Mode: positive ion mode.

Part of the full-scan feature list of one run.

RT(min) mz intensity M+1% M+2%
2.16 111.988 8.6e0 - -
2.16 111.026 1.6e1 - -
2.17 143.039 1.9e1 - -
2.17 114.976 1.3e1 - -
2.19 574.096 1.4e1 - -
2.20 203.075 1.7e1 - -
2.21 130.969 4.5e1 - -
2.22 111.022 1.4e1 - -
2.23 150.058 1.1e1 - -
2.26 130.972 4.1e1 - -
2.26 127.046 1.0e1 - -
2.26 115.966 8.1e0 - -
2.27 160.079 1.4e1 - -
2.27 203.136 2.9e1 - -
2.28 159.963 9.1e0 - -
2.31 539.088 8.9e0 - -
2.33 346.184 1.0e1 - -
2.34 130.970 4.5e1 - -
2.34 283.120 3.0e1 - -
2.34 102.018 1.4e1 - -
2.44 128.954 3.8e1 - -
2.44 112.968 1.3e1 - -
2.45 159.972 1.1e1 - -
2.45 139.992 8.1e0 - -
2.49 111.023 1.4e1 - -
2.49 110.023 1.1e1 - -
2.53 112.960 8.5e0 - -
2.56 128.957 3.7e1 - -
2.59 344.073 2.0e1 - -
2.60 137.063 2.2e1 - -
2.61 434.136 4.7e1 26 -
2.61 158.003 3.9e1 - -
2.62 111.023 1.8e1 - -
2.62 112.963 1.1e1 - -
2.62 156.970 1.0e1 - -
2.62 222.078 9.1e0 - -
2.64 115.971 1.2e1 - -
2.65 130.972 5.1e1 - -
2.65 169.047 1.7e1 - -
2.66 203.138 3.5e1 - -
